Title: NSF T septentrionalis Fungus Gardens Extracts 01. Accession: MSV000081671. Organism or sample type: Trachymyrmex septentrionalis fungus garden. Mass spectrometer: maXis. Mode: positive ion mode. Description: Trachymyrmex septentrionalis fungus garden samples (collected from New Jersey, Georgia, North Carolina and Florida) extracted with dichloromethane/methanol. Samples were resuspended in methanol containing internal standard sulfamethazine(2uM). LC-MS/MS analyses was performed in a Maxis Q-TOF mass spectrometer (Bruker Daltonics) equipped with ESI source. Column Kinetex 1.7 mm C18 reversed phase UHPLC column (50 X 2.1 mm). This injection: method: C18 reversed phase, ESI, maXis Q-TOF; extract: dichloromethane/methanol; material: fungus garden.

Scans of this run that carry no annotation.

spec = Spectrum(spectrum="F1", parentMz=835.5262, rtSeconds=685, masses=[173.0798, 223.0625, 225.0434, 239.0927, 285.0117, 299.0619, 300.0627, 355.0681, 356.0742, 357.0656, 359.0324, 371.0973, 373.0815, 429.0847], heights=[33, 14, 19, 16, 17, 36, 16, 100, 26, 23, 22, 14, 14, 18])

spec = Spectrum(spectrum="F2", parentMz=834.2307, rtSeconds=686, masses=[223.0632, 225.0477, 239.0931, 285.0125, 299.0645, 300.0565, 301.0595, 355.0705, 356.0693, 357.0705, 359.0263, 373.0802, 415.0417, 429.0858], heights=[18, 20, 28, 25, 47, 15, 22, 100, 33, 33, 14, 23, 24, 23])

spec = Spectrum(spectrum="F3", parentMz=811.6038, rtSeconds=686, masses=[239.1254, 250.0153, 275.0622, 329.0828, 493.4036, 494.4091, 523.4410, 530.3452, 639.4905, 663.4572, 685.4153, 808.5722, 809.5962, 811.6031], heights=[9, 7, 8, 8, 15, 8, 8, 15, 15, 12, 9, 9, 17, 100])

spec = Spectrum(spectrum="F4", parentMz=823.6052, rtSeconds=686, masses=[227.1066, 313.2749, 380.2000, 431.3226, 463.3929, 477.3197, 493.3603, 507.3695, 509.3795, 521.3635, 571.3809, 618.4487, 639.4973, 823.6091], heights=[9, 8, 10, 8, 7, 7, 7, 11, 7, 9, 8, 7, 9, 100])

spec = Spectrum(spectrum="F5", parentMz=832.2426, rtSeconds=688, masses=[221.0838, 225.0437, 239.0947, 240.0951, 281.0526, 285.0109, 299.0618, 355.0713, 356.0722, 357.0689, 359.0294, 415.0366, 416.0413, 429.0879], heights=[9, 9, 35, 10, 20, 15, 60, 100, 30, 20, 31, 19, 9, 15])

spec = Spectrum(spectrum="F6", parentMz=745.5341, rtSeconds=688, masses=[270.1873, 377.3301, 465.2076, 532.3220, 615.4045, 616.4694, 617.4218, 683.4635, 685.4344, 686.4462, 741.5055, 742.5093, 743.5220, 745.5347], heights=[12, 28, 13, 12, 38, 11, 36, 14, 57, 43, 35, 100, 48, 49])

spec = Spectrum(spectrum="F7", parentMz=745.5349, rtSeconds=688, masses=[227.1799, 333.2035, 375.3107, 551.3438, 607.3840, 615.3972, 617.4088, 685.4391, 741.5058, 741.5616, 742.5043, 743.5156, 743.5864, 745.5270], heights=[14, 21, 15, 31, 34, 54, 30, 42, 49, 22, 100, 57, 42, 40])

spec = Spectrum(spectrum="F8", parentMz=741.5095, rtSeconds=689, masses=[260.2528, 331.1803, 334.2362, 375.2944, 577.5579, 601.5128, 607.5438, 612.5213, 671.4641, 685.4391, 721.6186, 739.5712, 739.9193, 741.5043], heights=[4, 3, 5, 3, 3, 3, 3, 3, 4, 7, 3, 4, 5, 100])

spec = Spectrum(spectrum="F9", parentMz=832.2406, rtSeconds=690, masses=[225.0442, 239.0952, 281.0513, 285.0106, 299.0623, 300.0613, 355.0703, 356.0710, 357.0681, 359.0296, 373.0793, 415.0363, 416.0376, 429.0885], heights=[16, 32, 16, 10, 54, 10, 100, 23, 14, 24, 9, 25, 10, 12])

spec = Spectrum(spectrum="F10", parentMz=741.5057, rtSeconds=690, masses=[189.1691, 260.2531, 295.2338, 303.0396, 335.2285, 375.3163, 376.2947, 606.5474, 615.4890, 660.5141, 685.4285, 739.4520, 739.5944, 741.5065], heights=[2, 2, 3, 3, 4, 3, 3, 2, 3, 3, 5, 3, 4, 100])

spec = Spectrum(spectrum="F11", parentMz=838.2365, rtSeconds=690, masses=[225.0455, 239.0945, 241.0904, 281.0498, 299.0629, 301.0610, 355.0692, 356.0699, 357.0671, 358.0691, 359.0283, 359.0656, 416.0404, 417.0351], heights=[29, 33, 32, 29, 54, 39, 94, 100, 100, 30, 32, 26, 31, 37])

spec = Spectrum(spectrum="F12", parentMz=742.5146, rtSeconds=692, masses=[167.9957, 189.0973, 199.1416, 221.0997, 279.2398, 361.2601, 375.2489, 391.2801, 543.3692, 608.3954, 615.4854, 616.0413, 740.0955, 742.5154], heights=[12, 11, 10, 13, 9, 12, 9, 11, 9, 9, 21, 9, 9, 100])

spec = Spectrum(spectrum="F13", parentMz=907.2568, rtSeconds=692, masses=[225.0441, 299.0664, 300.0593, 355.0732, 359.0260, 420.9880, 429.0875, 430.0860, 625.2677, 749.5814, 903.5720, 904.5677, 905.6097, 905.6649], heights=[23, 42, 28, 90, 31, 39, 100, 69, 77, 23, 41, 35, 22, 22])

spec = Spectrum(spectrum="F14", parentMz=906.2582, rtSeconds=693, masses=[225.0411, 239.0993, 299.0631, 341.0150, 355.0699, 359.0267, 429.0964, 430.0943, 607.2614, 625.2680, 626.2689, 885.5483, 903.5597, 904.5672], heights=[24, 41, 45, 24, 77, 63, 48, 52, 29, 100, 25, 41, 49, 57])

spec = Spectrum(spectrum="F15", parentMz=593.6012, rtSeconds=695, masses=[243.9657, 295.1989, 297.0915, 309.3354, 310.3112, 311.3058, 327.3405, 333.2093, 364.9828, 534.2506, 559.3380, 591.2587, 591.3853, 591.5672], heights=[5, 13, 14, 13, 100, 16, 31, 10, 12, 7, 6, 11, 13, 8])

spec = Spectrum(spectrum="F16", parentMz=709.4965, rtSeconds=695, masses=[213.2077, 269.2513, 409.3889, 551.3262, 559.4600, 576.4331, 608.3943, 609.4875, 641.5115, 642.5193, 643.5259, 687.7973, 706.5726, 707.4734], heights=[8, 8, 15, 17, 8, 10, 8, 12, 100, 50, 20, 10, 12, 12])

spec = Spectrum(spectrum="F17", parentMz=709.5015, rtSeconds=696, masses=[227.1891, 270.0763, 363.1701, 397.3487, 480.3115, 497.3869, 607.4100, 640.5088, 641.5078, 642.5251, 643.5143, 647.5106, 706.6335, 707.6287], heights=[10, 10, 7, 8, 8, 6, 6, 6, 100, 45, 12, 6, 8, 7])

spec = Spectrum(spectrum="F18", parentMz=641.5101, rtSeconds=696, masses=[176.0672, 203.1797, 219.1046, 283.2781, 326.2038, 327.2188, 355.3439, 381.2914, 459.4755, 510.2538, 560.9344, 592.5850, 606.4558, 641.5115], heights=[14, 20, 17, 16, 10, 14, 10, 14, 17, 9, 10, 11, 8, 100])

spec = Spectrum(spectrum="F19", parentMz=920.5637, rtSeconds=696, masses=[506.2709, 507.2816, 563.2717, 578.2271, 578.2957, 580.2943, 604.2711, 622.2683, 622.3065, 623.2974, 651.2847, 901.5488, 902.5578, 920.5591], heights=[44, 26, 40, 31, 40, 40, 36, 34, 26, 41, 35, 47, 61, 100])

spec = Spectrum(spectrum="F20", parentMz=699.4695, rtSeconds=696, masses=[193.0512, 285.2580, 299.0583, 356.0714, 370.2580, 426.3184, 441.2922, 640.4108, 641.5095, 642.5138, 642.5763, 643.5212, 697.4451, 697.5099], heights=[19, 12, 21, 12, 14, 18, 14, 13, 100, 49, 13, 20, 14, 12])

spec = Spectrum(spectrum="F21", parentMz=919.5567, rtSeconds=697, masses=[503.2500, 507.2739, 549.2515, 563.2485, 578.2857, 579.2834, 591.2524, 604.2585, 622.2750, 651.3173, 901.5434, 902.5507, 903.5587, 919.5681], heights=[25, 28, 30, 32, 45, 43, 25, 30, 74, 38, 100, 48, 29, 94])

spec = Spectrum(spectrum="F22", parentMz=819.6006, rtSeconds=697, masses=[175.0782, 213.1578, 263.2490, 482.3811, 502.3881, 505.3615, 577.4044, 601.5206, 664.5400, 706.5306, 815.6122, 817.5637, 817.6216, 819.6078], heights=[19, 20, 18, 15, 14, 16, 22, 17, 16, 39, 17, 37, 45, 100])

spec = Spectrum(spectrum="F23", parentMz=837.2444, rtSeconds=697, masses=[221.0810, 239.0980, 240.1003, 285.0143, 299.0607, 300.0645, 344.9757, 355.0720, 356.0707, 357.0711, 358.0722, 359.0302, 415.0377, 417.0388], heights=[37, 38, 43, 34, 86, 46, 30, 100, 81, 95, 41, 31, 34, 41])

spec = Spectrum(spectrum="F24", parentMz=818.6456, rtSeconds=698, masses=[239.2356, 259.2078, 268.1954, 391.2963, 430.3131, 548.3983, 559.3588, 609.9805, 706.5099, 706.6281, 707.5370, 814.5781, 815.6073, 818.6531], heights=[24, 20, 20, 15, 15, 15, 18, 17, 18, 18, 29, 17, 25, 100])

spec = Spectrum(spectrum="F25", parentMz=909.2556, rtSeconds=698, masses=[225.0432, 239.0894, 240.1036, 299.0588, 355.0711, 356.0687, 359.0287, 360.0272, 415.0344, 429.0888, 503.1051, 538.2535, 626.2718, 906.5826], heights=[49, 30, 26, 100, 71, 70, 96, 53, 27, 40, 26, 34, 41, 30])

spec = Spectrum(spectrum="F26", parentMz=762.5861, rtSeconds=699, masses=[278.1236, 392.2878, 492.3353, 494.3405, 495.3401, 606.4669, 641.5007, 642.5074, 650.4614, 651.4669, 706.6322, 707.6287, 759.5875, 762.5886], heights=[11, 10, 24, 21, 11, 27, 13, 15, 21, 17, 43, 34, 21, 100])

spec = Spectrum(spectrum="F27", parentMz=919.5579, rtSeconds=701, masses=[341.0219, 359.0288, 429.0865, 478.2539, 503.2378, 518.2379, 557.4036, 578.2887, 592.2736, 622.2715, 623.2592, 902.5883, 915.6758, 919.5621], heights=[27, 24, 20, 23, 25, 45, 24, 42, 36, 34, 19, 26, 19, 100])

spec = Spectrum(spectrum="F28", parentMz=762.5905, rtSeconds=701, masses=[247.1604, 337.2718, 364.0796, 392.2723, 400.2544, 492.3308, 604.4540, 606.4814, 641.5178, 642.5167, 650.4606, 651.4621, 706.6337, 762.5912], heights=[8, 7, 8, 7, 11, 16, 13, 32, 19, 13, 21, 10, 23, 100])

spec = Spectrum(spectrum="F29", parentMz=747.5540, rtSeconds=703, masses=[307.1568, 433.3071, 449.3157, 493.3349, 505.3307, 538.3429, 542.3115, 545.3911, 606.4293, 743.5708, 744.5245, 744.5681, 745.5494, 747.5502], heights=[19, 44, 25, 21, 27, 19, 23, 23, 20, 29, 38, 19, 100, 19])

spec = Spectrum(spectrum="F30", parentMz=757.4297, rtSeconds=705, masses=[259.2391, 305.2448, 362.2507, 417.0402, 432.3209, 474.2923, 476.3456, 497.3586, 604.4684, 641.5131, 642.5169, 670.4601, 741.5781, 754.5983], heights=[13, 10, 14, 15, 10, 13, 16, 11, 10, 100, 46, 13, 15, 13])

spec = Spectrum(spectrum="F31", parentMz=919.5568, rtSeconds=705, masses=[503.2600, 531.2350, 532.2479, 545.2530, 559.2397, 591.2579, 592.2587, 593.2601, 609.2695, 659.2827, 660.2933, 677.2914, 678.3066, 919.5609], heights=[11, 23, 12, 11, 12, 100, 15, 14, 13, 11, 16, 61, 14, 17])

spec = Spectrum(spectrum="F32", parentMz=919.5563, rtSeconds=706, masses=[372.1184, 503.2293, 531.2482, 559.2299, 591.2599, 592.2581, 593.2626, 659.2899, 660.2802, 677.3055, 678.2990, 885.5416, 917.6239, 919.5591], heights=[14, 17, 15, 18, 100, 60, 26, 24, 24, 35, 29, 15, 14, 57])

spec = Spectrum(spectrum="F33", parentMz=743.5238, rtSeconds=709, masses=[242.2021, 243.2026, 244.2087, 261.2193, 433.3085, 438.2846, 461.3192, 599.4352, 629.4545, 642.5993, 676.5876, 741.5067, 741.6036, 743.5244], heights=[9, 16, 12, 11, 19, 15, 10, 11, 14, 13, 31, 12, 10, 100])

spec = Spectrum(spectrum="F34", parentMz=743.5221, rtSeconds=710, masses=[338.2506, 377.3258, 507.2618, 593.4779, 617.4160, 645.5317, 659.4803, 675.5302, 676.5861, 677.5816, 741.1015, 741.5479, 741.6743, 743.5223], heights=[20, 14, 12, 14, 16, 12, 14, 13, 36, 12, 16, 24, 13, 100])

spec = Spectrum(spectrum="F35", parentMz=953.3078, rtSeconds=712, masses=[199.1338, 228.9958, 237.0806, 238.0817, 239.0786, 269.0665, 311.0950, 313.1181, 586.3743, 593.3716, 822.5920, 950.7109, 951.7184, 951.7792], heights=[5, 5, 100, 33, 17, 5, 24, 5, 6, 7, 5, 5, 10, 6])

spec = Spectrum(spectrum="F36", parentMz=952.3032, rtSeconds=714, masses=[223.0603, 237.0790, 238.0791, 239.0837, 297.1203, 301.0548, 311.1068, 601.3948, 621.2645, 670.4676, 679.4103, 795.5903, 949.7350, 950.7012], heights=[6, 100, 25, 11, 4, 4, 4, 3, 4, 3, 4, 3, 5, 5])

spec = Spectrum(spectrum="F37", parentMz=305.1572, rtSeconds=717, masses=[183.1117, 192.8757, 249.1732, 262.2598, 266.1267, 305.1565], heights=[8, 7, 6, 13, 10, 100])

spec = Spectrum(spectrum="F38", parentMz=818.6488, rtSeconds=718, masses=[212.0598, 235.8722, 503.3082, 551.3963, 576.3849, 592.3777, 604.5350, 615.4706, 616.5007, 706.5187, 751.6736, 814.6193, 815.6238, 818.6458], heights=[12, 14, 12, 14, 20, 11, 13, 13, 10, 32, 10, 17, 14, 100])

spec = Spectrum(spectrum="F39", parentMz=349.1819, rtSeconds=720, masses=[225.1144, 311.0381, 320.0518, 347.1601, 347.2176, 349.1814], heights=[6, 9, 10, 7, 12, 100])

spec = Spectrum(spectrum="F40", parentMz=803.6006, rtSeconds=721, masses=[240.0891, 347.2216, 389.2392, 491.3343, 503.3855, 517.3526, 603.4592, 616.4697, 687.4976, 689.4750, 757.5960, 799.6373, 801.6046, 803.6073], heights=[30, 45, 37, 33, 27, 33, 100, 51, 26, 30, 53, 30, 53, 84])

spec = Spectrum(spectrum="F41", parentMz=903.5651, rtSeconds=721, masses=[515.2415, 520.2402, 575.2631, 576.2635, 591.2684, 592.2543, 606.2928, 608.3021, 661.3034, 662.3137, 872.5402, 883.5471, 901.5513, 903.5689], heights=[27, 28, 27, 44, 74, 27, 36, 26, 73, 35, 24, 59, 44, 100])

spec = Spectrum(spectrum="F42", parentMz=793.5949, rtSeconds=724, masses=[195.0040, 203.1242, 277.2108, 282.1992, 311.2879, 351.1873, 359.2651, 496.3276, 513.3505, 527.2651, 621.4897, 764.3898, 775.4573, 793.6052], heights=[12, 13, 11, 12, 13, 13, 13, 12, 25, 18, 11, 11, 12, 100])

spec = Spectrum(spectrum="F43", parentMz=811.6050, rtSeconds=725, masses=[207.1227, 229.0888, 437.3293, 477.2787, 529.3364, 567.1160, 615.5053, 623.5056, 641.5049, 673.4261, 776.6099, 793.6262, 809.6167, 811.6079], heights=[12, 11, 10, 10, 10, 11, 16, 15, 11, 10, 12, 11, 25, 100])

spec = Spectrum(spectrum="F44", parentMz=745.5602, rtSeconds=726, masses=[237.2297, 251.1749, 333.2135, 342.2011, 419.3066, 519.3627, 573.4855, 577.5172, 604.5399, 633.4324, 634.4499, 743.5050, 743.5961, 745.5604], heights=[6, 5, 4, 5, 5, 4, 6, 5, 5, 22, 7, 6, 5, 100])

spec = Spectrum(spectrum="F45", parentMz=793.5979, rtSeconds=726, masses=[227.1422, 229.1378, 276.2068, 327.1418, 489.3532, 491.3704, 494.3810, 513.3665, 544.2188, 600.5222, 667.5135, 723.4207, 792.0172, 793.5917], heights=[13, 12, 14, 14, 12, 20, 12, 32, 12, 20, 13, 13, 16, 100])

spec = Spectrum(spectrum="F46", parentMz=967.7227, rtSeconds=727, masses=[671.4807, 687.4754, 699.4755, 710.4987, 711.5183, 727.5114, 728.5121, 751.5080, 821.5739, 839.6013, 840.6152, 879.6364, 951.7269, 967.7145], heights=[20, 20, 28, 22, 34, 100, 55, 31, 40, 87, 41, 20, 23, 20])

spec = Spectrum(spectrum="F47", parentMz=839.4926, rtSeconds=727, masses=[183.1183, 292.1546, 353.2613, 456.2628, 456.3570, 583.2517, 584.2473, 601.2617, 603.5361, 613.4780, 614.4813, 615.4982, 670.4600, 839.4960], heights=[5, 5, 6, 5, 5, 15, 6, 6, 5, 32, 17, 20, 5, 100])

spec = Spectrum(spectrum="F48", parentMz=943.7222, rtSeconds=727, masses=[462.3625, 617.3905, 630.4920, 631.4733, 687.4590, 701.5000, 702.4965, 813.5898, 814.5844, 815.6095, 925.7049, 926.7201, 940.7408, 943.7238], heights=[13, 17, 14, 12, 13, 28, 26, 60, 31, 17, 13, 13, 13, 100])

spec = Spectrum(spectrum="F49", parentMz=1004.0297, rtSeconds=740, masses=[265.0519, 276.9084, 312.7969, 340.8747, 520.7407, 668.0461, 831.0166, 837.5721, 859.6031, 861.4838, 943.9929, 945.4938, 972.1614, 1002.0281], heights=[14, 13, 13, 16, 19, 19, 18, 23, 19, 15, 100, 22, 16, 15])

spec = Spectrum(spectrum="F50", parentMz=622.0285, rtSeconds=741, masses=[250.9419, 304.9690, 394.2520, 399.0922, 401.1288, 409.2755, 428.7302, 456.9778, 492.6655, 504.6583, 539.9991, 551.6694, 588.6038, 622.0236], heights=[10, 12, 10, 10, 11, 10, 9, 10, 11, 14, 13, 10, 11, 100])

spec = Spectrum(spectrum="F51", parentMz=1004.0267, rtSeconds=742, masses=[175.8843, 195.9386, 209.9720, 214.9204, 230.8879, 233.2733, 267.8834, 432.3301, 656.6080, 697.2591, 738.1464, 868.3533, 943.9918, 944.0728], heights=[15, 17, 19, 21, 27, 17, 16, 17, 17, 17, 14, 14, 100, 18])

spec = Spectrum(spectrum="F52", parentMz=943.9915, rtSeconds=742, masses=[262.8754, 292.9613, 553.0170, 688.5153, 697.1948, 723.5581, 751.9552, 754.6614, 765.9833, 797.9412, 836.8263, 921.9924, 922.1031, 943.9865], heights=[6, 7, 8, 6, 8, 7, 8, 6, 5, 6, 5, 6, 6, 100])

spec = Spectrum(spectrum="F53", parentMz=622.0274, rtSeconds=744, masses=[257.9630, 336.0382, 336.7997, 338.3121, 414.8414, 416.6776, 438.7622, 452.7375, 477.9890, 482.7502, 485.4032, 540.0095, 595.5642, 622.0296], heights=[13, 16, 9, 9, 13, 9, 11, 10, 9, 10, 9, 15, 10, 100])

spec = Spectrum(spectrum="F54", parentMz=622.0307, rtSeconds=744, masses=[214.9178, 250.9353, 351.1819, 358.8324, 428.2010, 477.9870, 517.8526, 521.2727, 522.6909, 524.2194, 530.6102, 540.0048, 574.1392, 622.0264], heights=[11, 15, 10, 11, 11, 13, 10, 11, 13, 15, 14, 13, 10, 100])

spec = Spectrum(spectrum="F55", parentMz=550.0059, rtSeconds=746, masses=[267.9998, 316.9079, 386.4654, 386.8270, 392.3206, 401.2444, 404.8440, 416.7014, 431.7049, 441.4993, 442.9919, 462.9855, 521.2205, 534.5971], heights=[74, 73, 66, 65, 61, 70, 66, 64, 74, 65, 77, 100, 70, 72])

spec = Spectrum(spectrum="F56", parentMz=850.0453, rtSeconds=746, masses=[287.9231, 308.9453, 423.7914, 523.8511, 642.6357, 643.7468, 654.6863, 680.6716, 689.6061, 726.4937, 745.5483, 808.0011, 813.3065, 815.6512], heights=[7, 8, 11, 7, 7, 9, 7, 10, 8, 17, 9, 100, 7, 8])

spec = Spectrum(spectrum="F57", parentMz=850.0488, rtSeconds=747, masses=[216.9811, 222.0018, 406.0174, 574.4445, 630.3053, 637.7958, 641.2109, 659.3427, 770.6098, 773.5928, 807.9938, 808.0765, 808.9996, 839.8008], heights=[10, 8, 8, 7, 12, 9, 10, 8, 11, 8, 100, 7, 12, 8])

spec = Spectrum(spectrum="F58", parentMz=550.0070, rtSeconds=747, masses=[210.9656, 279.8665, 346.0087, 420.7472, 424.3455, 424.4778, 426.7267, 452.1799, 456.3359, 467.7999, 480.3553, 480.4471, 495.8880, 532.0143], heights=[68, 100, 71, 65, 74, 66, 64, 74, 73, 83, 99, 74, 65, 68])

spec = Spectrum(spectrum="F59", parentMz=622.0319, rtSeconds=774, masses=[319.0148, 320.9637, 333.9488, 371.8772, 387.9012, 393.9704, 416.9590, 432.8725, 432.9525, 478.0017, 510.8256, 529.9335, 540.0010, 622.0284], heights=[15, 9, 9, 9, 10, 26, 12, 11, 13, 16, 11, 13, 17, 100])

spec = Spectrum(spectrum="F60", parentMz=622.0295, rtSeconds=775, masses=[243.9490, 266.9938, 315.3929, 343.1057, 355.1935, 356.8713, 441.9376, 458.9202, 471.8647, 476.3048, 484.8734, 500.2894, 540.0015, 622.0312], heights=[19, 13, 12, 12, 12, 15, 18, 13, 13, 20, 13, 15, 49, 100])

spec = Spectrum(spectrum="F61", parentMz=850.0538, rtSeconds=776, masses=[401.9582, 404.0084, 492.0207, 500.7945, 548.3838, 555.0004, 632.2426, 642.6403, 726.7200, 748.0320, 807.3763, 807.9981, 809.0123, 810.0074], heights=[15, 11, 16, 13, 10, 13, 11, 12, 10, 12, 12, 100, 47, 11])

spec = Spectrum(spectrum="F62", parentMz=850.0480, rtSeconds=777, masses=[211.0575, 370.3508, 527.7549, 535.7717, 554.0512, 563.8568, 566.6867, 585.4388, 653.7180, 675.9730, 721.7930, 724.8187, 807.9908, 812.3010], heights=[12, 10, 14, 8, 10, 8, 9, 15, 9, 10, 12, 9, 100, 8])

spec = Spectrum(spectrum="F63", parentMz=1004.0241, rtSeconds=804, masses=[323.2189, 459.9596, 557.8105, 571.0369, 648.2513, 653.1174, 709.7378, 719.9571, 807.9653, 827.1196, 884.0720, 943.9861, 944.1353, 944.9931], heights=[11, 9, 8, 12, 10, 8, 12, 7, 8, 13, 10, 100, 10, 24])

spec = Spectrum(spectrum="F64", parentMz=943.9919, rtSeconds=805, masses=[270.9370, 496.8717, 524.7482, 566.3877, 581.8261, 601.8751, 636.6103, 646.5982, 770.9748, 773.8465, 776.7905, 797.9088, 800.6389, 943.9908], heights=[11, 14, 7, 9, 14, 7, 15, 12, 7, 8, 9, 8, 11, 100])

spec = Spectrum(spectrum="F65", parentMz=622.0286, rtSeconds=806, masses=[351.9571, 366.9616, 393.9583, 413.9710, 426.1883, 455.9926, 496.0225, 496.8976, 497.8442, 517.9791, 527.9885, 540.0034, 558.0093, 622.0300], heights=[9, 15, 13, 13, 7, 5, 12, 10, 14, 7, 10, 8, 10, 100])

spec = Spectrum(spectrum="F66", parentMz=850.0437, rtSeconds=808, masses=[251.1230, 355.0750, 471.8759, 484.9679, 520.9285, 539.8038, 602.0302, 618.8909, 653.8310, 807.9984, 809.0137, 809.0624, 810.0046, 813.9993], heights=[9, 11, 14, 9, 17, 10, 9, 8, 10, 100, 11, 19, 20, 11])

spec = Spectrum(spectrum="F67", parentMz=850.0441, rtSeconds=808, masses=[201.0326, 252.9498, 348.8724, 349.2068, 495.8670, 515.8741, 526.7952, 579.1579, 593.2106, 619.0425, 699.8026, 808.0038, 810.0063, 820.6319], heights=[12, 16, 10, 13, 10, 9, 10, 12, 11, 10, 11, 100, 9, 10])

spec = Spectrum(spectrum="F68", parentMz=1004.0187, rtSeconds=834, masses=[351.1573, 474.0277, 654.6417, 694.6956, 698.6975, 708.3032, 714.9986, 722.8583, 764.7252, 832.8644, 912.2943, 922.0132, 943.9980, 945.0114], heights=[7, 9, 11, 11, 10, 7, 13, 11, 12, 7, 12, 9, 100, 11])

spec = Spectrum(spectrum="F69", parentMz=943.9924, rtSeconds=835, masses=[338.1213, 547.8748, 655.8140, 655.9622, 660.9919, 669.1869, 696.8859, 707.8102, 730.6868, 759.5741, 772.5839, 794.7157, 841.9941, 943.9953], heights=[7, 5, 6, 9, 5, 7, 5, 5, 7, 5, 6, 4, 6, 100])

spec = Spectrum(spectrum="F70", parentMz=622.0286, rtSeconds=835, masses=[289.9368, 305.9794, 320.8819, 344.9384, 355.0500, 388.3735, 470.4129, 474.8653, 487.9526, 501.8580, 508.8314, 515.9049, 541.0010, 622.0321], heights=[8, 13, 13, 23, 9, 9, 9, 12, 11, 10, 9, 10, 12, 100])

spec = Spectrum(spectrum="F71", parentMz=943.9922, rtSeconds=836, masses=[316.9636, 407.8519, 427.9086, 573.8349, 593.8212, 615.8989, 653.6753, 662.7787, 674.7918, 737.6283, 760.8370, 872.4141, 892.8528, 943.9927], heights=[10, 7, 6, 9, 8, 6, 10, 8, 6, 6, 7, 7, 8, 100])

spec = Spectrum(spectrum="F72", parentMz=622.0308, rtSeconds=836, masses=[188.9583, 274.9344, 357.2286, 380.9297, 393.9672, 415.9702, 438.9005, 449.9771, 478.0382, 487.8194, 500.8520, 520.7775, 540.0088, 622.0300], heights=[11, 8, 8, 8, 17, 8, 11, 7, 13, 7, 9, 8, 19, 100])

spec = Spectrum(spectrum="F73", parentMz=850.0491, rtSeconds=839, masses=[544.0693, 562.8970, 563.9832, 565.0663, 585.1296, 586.4441, 627.0293, 646.9387, 647.7200, 670.8840, 779.0165, 807.9998, 808.0969, 809.0016], heights=[11, 12, 8, 11, 11, 12, 8, 8, 8, 12, 12, 100, 10, 15])
